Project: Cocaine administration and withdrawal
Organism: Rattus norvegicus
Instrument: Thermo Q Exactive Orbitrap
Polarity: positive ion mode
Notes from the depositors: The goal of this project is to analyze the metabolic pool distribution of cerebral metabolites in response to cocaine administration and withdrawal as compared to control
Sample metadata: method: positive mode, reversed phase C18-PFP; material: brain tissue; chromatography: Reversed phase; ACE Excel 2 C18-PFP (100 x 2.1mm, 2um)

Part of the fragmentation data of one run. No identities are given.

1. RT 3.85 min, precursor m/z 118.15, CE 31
DOMINANT | 72.08

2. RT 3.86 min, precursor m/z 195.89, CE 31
DOMINANT | 163.90
MINOR | 177.09, 178.03
TRACE | 167.10

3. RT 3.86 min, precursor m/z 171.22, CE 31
DOMINANT | 89.14
MINOR | 72.07, 152.14, 153.09
TRACE | 125.12

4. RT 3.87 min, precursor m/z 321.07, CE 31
DOMINANT | 303.05
MAJOR | 262.06, 279.06, 304.07
MINOR | 244.07, 275.10
TRACE | 261.01

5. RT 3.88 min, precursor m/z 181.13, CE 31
DOMINANT | 133.15, 134.13
MAJOR | 135.11, 148.97
MINOR | 163.09
TRACE | 132.23, 162.04

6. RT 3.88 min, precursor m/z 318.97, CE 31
DOMINANT | 272.19, 300.25, 301.20
MAJOR | 273.30, 277.07, 286.19, 287.18, 290.25, 299.18, 302.07
MINOR | 149.27, 150.08, 168.11, 274.90

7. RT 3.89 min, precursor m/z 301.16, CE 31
DOMINANT | 133.14, 134.13
MINOR | 271.17

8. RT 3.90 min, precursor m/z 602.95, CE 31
DOMINANT | 301.32, 302.16, 303.01, 584.32, 585.42
MAJOR | 433.00, 434.33, 531.64, 570.58, 572.17, 573.12, 583.20, 587.22, 589.23

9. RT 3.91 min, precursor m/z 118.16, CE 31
DOMINANT | 72.10

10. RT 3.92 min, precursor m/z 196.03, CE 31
DOMINANT | 150.10, 163.99
MINOR | 149.13, 163.23

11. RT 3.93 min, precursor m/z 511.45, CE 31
DOMINANT | 494.35
MINOR | 221.07, 229.51, 251.59, 273.44, 295.57, 317.39, 449.92, 458.75, 480.98, 493.61, 502.67
TRACE | 177.10, 265.08

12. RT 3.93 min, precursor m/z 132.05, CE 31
DOMINANT | 86.12

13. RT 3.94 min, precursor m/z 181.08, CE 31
DOMINANT | 133.16, 134.16
MAJOR | 135.11, 148.98
MINOR | 163.08
TRACE | 132.33, 162.04

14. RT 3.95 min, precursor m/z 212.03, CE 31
DOMINANT | 149.14, 193.14, 194.04
MAJOR | 166.17, 177.11, 178.99, 195.01
MINOR | 148.48, 165.00, 167.09, 169.12, 176.04, 180.03, 183.08

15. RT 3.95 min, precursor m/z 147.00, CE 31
DOMINANT | 86.07, 128.05, 129.05
MAJOR | 85.08, 100.11, 101.08, 115.04, 118.04
MINOR | 102.05, 103.10, 104.15, 114.08, 119.12, 130.11

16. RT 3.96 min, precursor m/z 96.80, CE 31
DOMINANT | 69.17, 79.04
MAJOR | 55.10
MINOR | 67.07, 68.16

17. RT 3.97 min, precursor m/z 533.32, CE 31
DOMINANT | 516.22
MAJOR | 251.71
MINOR | 177.12, 221.09, 229.54, 243.06, 265.01, 273.48, 295.52, 317.57, 480.80, 502.78
TRACE | 472.09, 524.70

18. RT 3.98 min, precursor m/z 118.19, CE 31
DOMINANT | 72.08

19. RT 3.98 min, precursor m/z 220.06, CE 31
DOMINANT | 202.36, 203.10
MINOR | 126.10, 201.19

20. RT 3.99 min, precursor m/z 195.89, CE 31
DOMINANT | 163.96
MAJOR | 163.30
MINOR | 150.07, 177.08, 178.08
TRACE | 149.09

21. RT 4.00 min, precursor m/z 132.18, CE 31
DOMINANT | 86.12

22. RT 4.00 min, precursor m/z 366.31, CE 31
DOMINANT | 320.32
MAJOR | 321.26
MINOR | 264.27, 293.27, 305.29, 322.32
TRACE | 292.24

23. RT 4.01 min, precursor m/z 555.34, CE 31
DOMINANT | 538.37
MAJOR | 251.61, 524.93
MINOR | 177.09, 207.63, 221.08, 229.66, 265.09, 273.54, 294.97, 295.70, 317.40, 502.69, 537.67

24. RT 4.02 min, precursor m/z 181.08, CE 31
DOMINANT | 133.18, 134.13
MAJOR | 135.11, 148.97
MINOR | 162.04, 163.10
TRACE | 132.32

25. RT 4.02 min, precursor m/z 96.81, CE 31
DOMINANT | 55.10, 69.16, 79.05
MINOR | 57.19, 67.14
TRACE | 68.10

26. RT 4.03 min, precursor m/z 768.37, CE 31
DOMINANT | 521.52, 578.07, 631.25
MAJOR | 574.83, 631.90, 707.14, 756.64
MINOR | 399.28, 555.32, 579.17, 622.52, 683.32, 724.31, 724.91

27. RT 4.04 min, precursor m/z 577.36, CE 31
DOMINANT | 560.40
MAJOR | 229.54, 251.66, 273.66, 524.87, 546.87
MINOR | 177.05, 207.55, 221.16, 243.05, 264.95, 295.67, 317.51, 559.67

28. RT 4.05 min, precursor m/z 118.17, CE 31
DOMINANT | 72.10

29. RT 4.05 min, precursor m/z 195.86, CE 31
DOMINANT | 163.98
MAJOR | 163.25
MINOR | 177.09, 178.05
TRACE | 134.20, 135.07, 150.11, 151.02, 167.10, 179.12

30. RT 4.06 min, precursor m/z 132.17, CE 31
DOMINANT | 86.13

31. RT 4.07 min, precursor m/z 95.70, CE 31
DOMINANT | 67.04
MAJOR | 79.45
MINOR | 63.13, 68.03, 95.38
TRACE | 69.09

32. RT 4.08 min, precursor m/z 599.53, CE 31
DOMINANT | 582.28
MAJOR | 251.48, 273.58, 568.87
MINOR | 177.06, 221.06, 229.53, 243.04, 295.56, 317.48, 493.49, 537.55, 546.70, 547.31

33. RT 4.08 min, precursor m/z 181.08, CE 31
DOMINANT | 133.15, 134.15
MAJOR | 135.10, 148.96
MINOR | 162.08, 163.07
TRACE | 132.11

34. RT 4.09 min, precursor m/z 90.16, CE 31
DOMINANT | 72.03
MAJOR | 62.00
MINOR | 61.10
TRACE | 57.21, 73.16

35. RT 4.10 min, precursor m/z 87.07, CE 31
DOMINANT | 69.09
TRACE | 55.19

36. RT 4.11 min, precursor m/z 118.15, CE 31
DOMINANT | 72.09

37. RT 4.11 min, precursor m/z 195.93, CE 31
DOMINANT | 134.13, 135.14
MAJOR | 163.98
MINOR | 136.19, 163.33

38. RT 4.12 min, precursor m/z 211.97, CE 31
DOMINANT | 195.02
MINOR | 193.10
TRACE | 119.16, 149.10, 151.18

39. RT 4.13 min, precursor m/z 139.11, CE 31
DOMINANT | 69.08
MAJOR | 121.07
MINOR | 83.06, 95.12, 97.18, 107.13
TRACE | 81.14, 139.07

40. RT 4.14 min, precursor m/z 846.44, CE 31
DOMINANT | 537.95, 636.88, 821.62, 825.86, 826.97, 829.36, 830.25, 833.11, 834.09, 835.93
MAJOR | 631.73, 784.59, 796.65, 815.39

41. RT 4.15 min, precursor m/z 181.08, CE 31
DOMINANT | 133.15, 134.12
MAJOR | 135.11, 148.94
MINOR | 163.03
TRACE | 132.17, 162.03

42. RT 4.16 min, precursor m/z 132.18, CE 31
DOMINANT | 86.09

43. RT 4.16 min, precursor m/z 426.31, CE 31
DOMINANT | 380.28
MAJOR | 381.28
MINOR | 324.24, 382.31
TRACE | 352.21, 365.35, 383.38

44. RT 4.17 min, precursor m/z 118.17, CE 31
DOMINANT | 72.09

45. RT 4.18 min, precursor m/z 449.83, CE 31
DOMINANT | 438.27

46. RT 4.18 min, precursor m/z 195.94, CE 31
DOMINANT | 163.96
MINOR | 134.12, 135.10, 177.08, 178.08

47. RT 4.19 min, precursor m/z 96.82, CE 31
DOMINANT | 55.15, 69.11, 79.09
TRACE | 67.19

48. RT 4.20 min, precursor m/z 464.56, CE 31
DOMINANT | 452.99

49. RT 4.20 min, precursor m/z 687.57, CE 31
DOMINANT | 670.06
MAJOR | 221.11, 229.61, 251.61, 273.55, 295.71, 317.41, 515.17, 634.68, 656.86, 670.69
MINOR | 471.51, 559.59, 603.63

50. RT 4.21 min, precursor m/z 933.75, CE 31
DOMINANT | 864.76
MAJOR | 719.42, 738.61, 832.21, 833.46, 837.59, 858.74
MINOR | 636.81, 637.50, 707.24, 720.32, 803.50, 834.37, 866.48

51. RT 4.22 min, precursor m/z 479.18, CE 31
DOMINANT | 467.69

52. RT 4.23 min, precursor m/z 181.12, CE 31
DOMINANT | 133.18, 134.11
MAJOR | 135.12, 148.96
MINOR | 163.08
TRACE | 132.29, 162.07

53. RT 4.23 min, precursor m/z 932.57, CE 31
DOMINANT | 864.62
MAJOR | 637.03, 738.64, 858.69
MINOR | 537.89, 707.15, 795.03
TRACE | 538.56, 708.42, 759.36, 853.00

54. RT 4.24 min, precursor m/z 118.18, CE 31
DOMINANT | 72.07

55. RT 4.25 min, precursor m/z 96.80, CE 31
DOMINANT | 55.11, 69.08, 79.17
MINOR | 67.19
TRACE | 88.05

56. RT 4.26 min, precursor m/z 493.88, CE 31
DOMINANT | 482.32

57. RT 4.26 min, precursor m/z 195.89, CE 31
DOMINANT | 163.86
MINOR | 177.16, 178.08

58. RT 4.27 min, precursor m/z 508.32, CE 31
DOMINANT | 496.97
TRACE | 251.56, 273.52, 320.43, 349.77

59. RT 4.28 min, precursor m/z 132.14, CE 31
DOMINANT | 86.15

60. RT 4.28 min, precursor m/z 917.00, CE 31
DOMINANT | 887.33
MAJOR | 880.90, 883.77
MINOR | 775.01, 831.42, 856.21, 864.59, 876.27, 877.02, 881.55, 902.76
TRACE | 861.19, 888.77, 898.48
